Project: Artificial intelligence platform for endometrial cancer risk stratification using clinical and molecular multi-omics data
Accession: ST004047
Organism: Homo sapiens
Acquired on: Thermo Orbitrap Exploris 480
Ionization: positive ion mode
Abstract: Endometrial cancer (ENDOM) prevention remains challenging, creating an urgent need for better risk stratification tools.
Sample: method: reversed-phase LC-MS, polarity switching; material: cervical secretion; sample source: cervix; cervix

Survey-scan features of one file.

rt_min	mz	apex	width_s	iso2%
4.03	676.493	6.0e5	4	-
4.03	676.781	5.9e5	5	-
4.03	117.022	5.7e5	106	-
4.03	834.413	5.4e5	3	-
4.03	1010.290	5.4e5	7	-
4.03	1008.284	4.7e5	3	-
4.03	845.092	4.5e5	8	-
4.03	831.413	4.4e5	3	-
4.03	91.973	4.4e5	3	-
4.03	1003.887	4.2e5	5	-
4.03	810.915	4.2e5	5	-
4.03	237.109	4.2e5	5	-
4.03	169.990	4.2e5	99	-
4.03	1012.881	4.1e5	4	-
4.03	366.041	3.7e5	15	-
4.03	990.299	3.6e5	5	-
4.03	143.055	3.6e5	32	-
4.04	128.107	4.1e6	4	-
4.04	998.302	3.9e6	5	-
4.04	139.075	3.4e6	4	-
4.04	218.076	2.4e6	3	-
4.04	619.067	2.4e6	5	-
4.04	174.112	1.8e6	4	-
4.04	619.192	1.8e6	5	-
4.04	619.318	1.7e6	3	-
4.04	198.076	1.7e6	5	-
4.04	1001.295	1.6e6	5	-
4.04	92.010	1.4e6	5	-
4.04	694.641	1.3e6	5	-
4.04	92.029	1.3e6	5	-
4.04	111.080	1.3e6	5	-
4.04	1001.496	1.2e6	5	-
4.04	110.390	1.2e6	5	-
4.04	240.121	1.2e6	4	-
4.04	83.086	1.1e6	8	-
4.04	1004.289	1.1e6	5	-
4.04	1005.491	1.0e6	4	-
4.04	110.096	9.9e5	5	-
4.04	110.368	9.6e5	4	-
4.04	110.435	9.4e5	5	-
4.04	230.070	9.4e5	3	-
4.04	92.048	9.0e5	5	-
4.04	724.654	7.6e5	3	-
4.04	707.645	7.5e5	3	-
4.04	1004.088	7.5e5	6	50
4.04	690.929	6.9e5	3	-
4.04	1006.896	6.7e5	3	88
4.04	1005.891	6.4e5	7	-
4.04	707.504	6.3e5	3	-
4.04	1013.910	5.8e5	5	-
4.04	294.063	5.6e5	3	-
4.04	110.457	5.5e5	5	-
4.04	93.070	5.0e5	5	-
4.04	676.351	4.9e5	6	-
4.04	844.927	4.6e5	5	-
4.04	110.345	4.3e5	4	-
4.04	834.248	4.2e5	4	-
4.04	789.074	4.1e5	3	-
4.04	216.032	4.1e5	97	-
4.04	95.049	4.1e5	5	-
4.04	1025.915	4.1e5	5	-
4.04	82.014	4.1e5	123	-
4.04	608.188	3.8e5	3	-
4.04	825.419	3.8e5	4	-
4.04	121.065	3.7e5	4	-
4.04	718.116	3.5e5	4	-
4.05	695.501	1.4e6	4	-
4.05	174.021	9.0e5	115	-
4.05	216.159	9.0e5	4	-
4.05	676.636	8.2e5	6	-
4.05	269.147	6.7e5	5	-
4.05	820.589	5.4e5	4	-
4.05	724.367	5.3e5	5	-
4.05	1004.892	5.1e5	7	-
4.05	724.510	4.2e5	4	-
4.05	246.042	4.0e5	3	-
4.06	138.092	1.0e6	5	-
4.06	717.864	4.6e5	3	-
4.06	1006.693	4.2e5	5	-
4.06	516.301	3.9e5	3	-
4.06	490.286	3.7e5	3	-
4.06	267.121	3.3e5	16	-
4.07	298.097	2.1e6	4	-
4.07	1001.897	8.5e5	5	-
4.07	1008.483	5.6e5	5	-
4.07	1004.489	5.4e5	5	-
4.07	265.119	5.2e5	4	-
4.07	383.708	4.9e5	4	-
4.07	1008.687	4.6e5	5	-
4.07	287.100	4.5e5	5	-
4.08	481.262	2.9e6	3	-
4.08	252.121	2.6e6	4	-
4.08	459.280	1.6e6	3	-
4.08	497.235	7.8e5	3	-
4.08	230.139	5.9e5	3	-
4.08	453.234	4.0e5	3	-
4.08	289.163	4.0e5	4	-
4.09	116.107	3.9e6	35	-
4.09	104.992	2.2e6	21	-
4.09	142.123	2.1e6	3	-
4.09	160.133	1.9e6	3	-
4.09	125.096	1.4e6	3	-
4.09	143.107	4.6e5	4	-
4.09	97.101	3.8e5	3	-
4.09	72.028	3.4e5	13	-
4.11	988.313	1.5e6	7	-
4.11	617.948	1.5e6	5	-
4.11	263.139	1.1e6	4	-
4.11	823.260	8.8e5	5	-
4.11	618.199	7.4e5	5	-
4.11	705.794	6.9e5	4	-
4.11	253.152	6.1e5	5	-
4.11	706.512	5.8e5	5	-
4.12	988.113	1.5e6	5	-
4.12	706.082	1.2e6	4	-
4.12	823.428	1.1e6	3	-
4.12	987.912	1.1e6	4	-
4.12	617.823	1.1e6	4	-
4.12	706.370	1.0e6	4	-
4.12	618.074	1.0e6	5	-
4.12	549.510	9.6e5	2	-
4.12	706.225	9.3e5	5	-
4.12	988.713	7.8e5	4	-
4.12	705.940	7.4e5	3	-
4.12	179.076	3.8e5	91	-
4.12	987.711	3.7e5	4	-
4.12	617.697	3.6e5	5	-
4.13	297.124	1.4e6	4	-
4.13	988.513	1.2e6	4	-
4.13	560.328	7.8e5	3	-
4.13	834.756	4.3e5	9	-
4.13	565.283	4.3e5	3	-
4.13	534.312	3.5e5	3	-
4.13	258.116	3.5e5	3	-
4.13	549.622	3.5e5	6	-
4.14	215.125	1.6e6	6	-
4.14	358.201	1.5e6	3	-
4.15	240.121	2.5e6	7	-
4.15	525.288	2.2e6	3	-
4.15	209.115	1.8e6	3	-
4.15	200.128	1.2e6	3	-
4.15	503.306	1.0e6	3	-
4.15	107.086	8.3e5	4	-
4.15	541.262	6.1e5	4	-
4.15	151.112	5.1e5	3	-
4.15	733.796	3.7e5	3	-
4.16	998.904	1.3e6	5	-
4.16	713.933	9.0e5	8	-
4.16	95.086	8.4e5	5	-
4.16	832.755	8.2e5	7	-
4.16	157.170	7.6e5	8	-
4.16	402.270	4.0e5	3	-
4.16	714.363	3.8e5	6	-
4.16	714.507	3.4e5	5	-
4.17	207.110	2.9e6	4	-
4.17	185.128	9.2e5	3	-
4.17	999.705	8.2e5	5	-
4.17	717.705	6.7e5	5	-
4.17	835.089	4.5e5	5	-
4.17	1026.708	3.9e5	7	-
4.17	1026.509	3.8e5	4	-
4.18	378.215	2.6e6	4	-
4.18	177.043	2.5e6	108	-
4.18	86.097	1.5e6	36	-
4.18	999.104	1.2e6	5	-
4.18	604.354	1.2e6	3	-
4.18	176.023	9.1e5	81	-
4.18	832.587	8.4e5	5	-
4.18	538.781	7.7e5	3	-
4.18	714.077	7.5e5	7	-
4.18	198.989	6.4e5	122	-
4.18	538.530	6.2e5	3	-
4.18	855.759	4.7e5	5	-
4.18	209.165	4.4e5	3	-
4.18	855.924	4.4e5	4	-
4.18	82.065	3.9e5	111	-
4.18	1025.110	3.4e5	5	-
4.19	322.249	4.5e6	4	-
4.19	398.312	3.1e6	4	-
4.19	84.081	2.4e6	58	-
4.19	80.050	2.1e6	121	-
4.19	88.023	1.4e6	36	-
4.19	135.084	7.4e5	58	-
4.19	1007.902	6.6e5	3	-
4.19	224.126	6.6e5	5	-
4.19	227.175	6.0e5	4	-
4.19	578.338	4.8e5	3	-
4.19	302.208	4.0e5	3	-
4.19	202.091	4.0e5	3	-
4.19	1026.307	3.9e5	5	-
4.19	733.507	3.7e5	6	-
4.21	90.526	2.1e6	33	-
4.21	569.314	1.8e6	3	-
4.21	180.978	1.7e6	242	-
4.21	999.305	1.6e6	5	-
4.21	833.089	7.6e5	7	-
4.21	547.332	7.1e5	4	-
4.21	999.505	7.0e5	8	-
4.21	585.289	6.3e5	3	-
4.22	218.139	1.6e6	4	-
4.22	405.229	8.0e5	3	-
4.22	172.133	5.7e5	6	-
4.22	713.790	5.1e5	7	-
4.22	832.420	4.4e5	7	-
4.22	262.103	3.7e5	6	-
4.22	1008.102	3.6e5	5	-
4.23	88.023	1.4e6	33	-
4.23	243.134	8.1e5	4	-
4.23	143.995	4.0e5	90	-
4.23	839.920	3.9e5	4	-
4.23	618.344	3.5e5	5	-
4.24	347.124	8.7e5	4	-
4.24	648.380	8.2e5	4	-
4.24	630.319	5.0e5	4	-
4.24	226.141	4.5e5	3	-
4.25	653.336	3.6e5	4	-
4.26	613.341	1.2e6	3	-
4.26	672.826	5.9e5	4	-
4.26	591.358	5.1e5	3	-
4.26	548.294	4.6e5	3	-
4.26	629.313	3.3e5	3	-
4.27	123.117	2.8e6	3	-
4.28	107.086	1.7e6	4	-
4.28	282.131	8.4e5	4	-
4.28	151.112	6.6e5	3	-
4.28	260.150	6.3e5	3	-
4.29	692.406	6.2e5	3	-
4.29	109.065	3.6e5	26	-
4.30	221.126	4.3e5	3	-
4.30	271.116	3.4e5	9	-
4.32	652.411	4.3e6	4	8
4.32	657.367	9.9e5	3	-
4.32	318.196	6.7e5	3	-
4.32	326.709	4.4e5	4	-
4.32	262.111	4.1e5	4	-
4.33	90.526	1.7e6	4	-
4.34	74.060	3.1e6	34	-
4.34	265.153	6.6e5	6	-
4.35	88.112	3.7e6	33	-
4.35	102.091	1.9e6	42	-
4.35	348.722	9.5e5	4	-
4.35	736.432	4.2e5	3	-
4.36	696.437	3.2e6	4	9
4.36	340.209	7.0e5	3	-
4.36	701.392	5.9e5	3	-
4.36	284.147	4.8e5	4	-
4.36	357.236	4.1e5	3	-
4.37	293.147	1.1e6	4	-
4.37	780.459	3.7e5	3	-
4.38	271.166	3.8e5	3	-
4.39	201.160	2.3e6	3	-
4.39	740.463	2.1e6	4	11
4.39	184.133	1.7e6	3	-
4.39	370.735	1.2e6	4	-
4.39	239.116	6.2e5	4	-
4.39	81.521	5.2e5	87	-
4.39	156.138	3.7e5	3	-
4.40	74.060	3.0e6	3	-
4.40	102.091	2.0e6	4	-
4.40	347.124	1.2e6	4	-
4.40	379.249	8.9e5	3	-
4.40	123.080	5.9e5	29	-
4.40	239.126	4.3e5	14	-
4.40	362.223	4.3e5	3	-
4.40	745.419	4.1e5	3	-
4.40	89.507	3.9e5	33	-
4.42	603.791	7.8e5	3	-
4.42	597.285	6.0e5	3	-
4.42	572.340	3.4e5	3	-
4.43	575.303	2.0e6	3	-
4.43	861.135	8.2e5	8	-
4.43	229.155	3.5e5	7	-
4.44	401.262	1.3e6	4	-
4.44	784.490	1.2e6	3	-
4.44	843.125	1.2e6	7	-
4.44	392.749	1.2e6	4	-
4.44	207.099	1.1e6	3	-
4.44	313.154	9.8e5	4	-
4.44	107.086	6.1e5	4	-
4.44	384.235	5.3e5	5	-
4.44	860.884	5.2e5	7	-
4.44	373.244	4.3e5	3	-
4.44	518.317	4.2e5	7	-
4.44	185.117	4.1e5	4	-
4.44	564.267	3.9e5	3	-
4.45	843.376	1.7e6	8	-
4.45	861.385	1.1e6	7	-
4.45	167.107	1.0e6	4	-
4.45	139.112	8.1e5	4	-
4.45	121.101	8.1e5	4	-
4.45	675.818	7.2e5	4	-
4.45	675.006	4.4e5	3	-
4.45	259.152	4.3e5	4	-
4.47	843.626	1.7e6	8	-
4.47	423.275	1.6e6	4	-
4.47	768.849	1.3e6	4	-
4.47	540.330	6.0e5	5	-
4.47	83.536	4.8e5	26	-
4.47	669.328	4.8e5	3	-
4.47	282.131	4.6e5	3	-
4.47	425.753	3.5e5	2	-
4.47	779.840	3.4e5	3	-
4.48	414.762	1.2e6	3	-
4.48	828.515	9.3e5	3	-
4.48	211.144	8.2e5	4	-
4.48	625.668	6.7e5	5	-
4.48	675.341	4.4e5	5	-
4.48	230.139	4.4e5	5	-
4.48	234.110	3.6e5	3	-
4.49	511.396	1.9e6	4	-
4.49	491.299	1.8e6	3	-
4.49	435.333	1.2e6	3	-
4.49	562.343	1.0e6	5	-
4.49	251.137	7.2e5	3	-
4.49	252.121	7.1e5	4	-
4.49	553.830	5.4e5	5	-
4.49	526.280	3.4e5	4	-
4.50	445.288	2.2e6	4	-
4.50	104.992	2.0e6	10	-
4.50	184.082	1.4e6	127	-
4.50	436.775	8.0e5	4	-
4.50	872.542	5.6e5	3	-
4.50	575.843	4.5e5	5	-
4.50	271.152	3.6e5	5	-
4.50	862.388	3.4e5	7	-
4.52	584.356	1.2e6	5	-
4.53	254.136	2.9e6	3	-
4.53	170.154	6.5e5	3	-
4.53	179.107	4.4e5	5	-
4.54	530.283	2.8e6	3	-
4.54	467.301	2.2e6	4	-
4.54	232.154	9.3e5	4	-
4.54	214.144	7.8e5	4	-
4.54	458.788	6.7e5	4	-
4.54	597.856	5.5e5	5	-
4.54	191.995	4.8e5	117	-
4.54	196.133	4.0e5	3	-
4.54	276.118	4.0e5	3	-
4.55	733.331	4.7e6	4	-
4.55	102.091	2.3e6	8	-
4.55	606.369	1.6e6	5	-
4.55	303.178	7.0e5	3	-
4.55	541.272	3.7e5	3	-
4.55	238.142	3.5e5	3	-
4.55	755.312	3.4e5	3	-
4.56	275.049	1.8e6	4	-
4.56	628.382	1.4e6	5	-
4.56	744.321	1.1e6	4	-
4.56	872.383	6.7e5	5	-
4.56	872.132	5.0e5	8	-
4.56	619.869	4.2e5	7	-
4.56	281.196	3.7e5	3	-
4.57	489.314	2.9e6	3	-
4.57	217.107	1.6e6	4	-
4.57	239.089	1.4e6	3	-
4.57	331.092	7.4e5	4	-
4.57	480.800	6.7e5	3	-
4.57	173.081	5.0e5	3	-
4.57	871.882	3.6e5	6	-
4.57	652.873	3.5e5	5	-
4.57	630.860	3.4e5	5	-
4.57	491.792	3.4e5	3	-
4.58	244.155	1.9e6	4	-
4.58	650.395	1.4e6	5	-
4.58	245.139	7.1e5	4	-
4.58	282.110	6.4e5	4	-
4.59	511.327	2.6e6	4	-
4.59	513.806	4.7e5	4	-
4.59	502.814	4.5e5	4	-
4.59	872.883	4.2e5	5	-
4.59	641.882	4.0e5	5	-
4.59	574.801	3.9e5	5	-
4.59	663.896	3.3e5	5	-
4.60	672.409	1.3e6	5	-
4.60	558.289	5.7e5	4	-
4.62	99.531	6.5e5	48	-
4.62	535.819	6.3e5	3	-
4.63	125.096	4.4e6	3	-
4.63	152.107	3.8e6	3	-
4.63	188.128	3.5e6	3	-
4.63	107.086	3.4e6	4	-
4.63	533.340	2.8e6	3	-
4.63	135.080	2.6e6	3	-
4.63	244.086	1.8e6	3	-
4.63	230.175	1.7e6	3	-
4.63	694.421	1.2e6	5	-
4.63	308.078	1.1e6	3	-
4.63	72.081	8.7e5	51	-
4.63	140.104	8.5e5	97	-
4.63	251.125	8.3e5	5	-
4.63	384.236	8.0e5	5	-
4.63	226.084	7.0e5	3	-
4.63	283.074	5.9e5	4	-
4.63	267.102	4.5e5	3	-
4.63	95.049	4.5e5	3	-
4.63	382.220	4.4e5	20	-
4.63	685.908	4.4e5	3	-
4.63	518.317	4.3e5	3	-
4.63	270.155	3.8e5	3	-
4.63	117.070	3.6e5	3	-
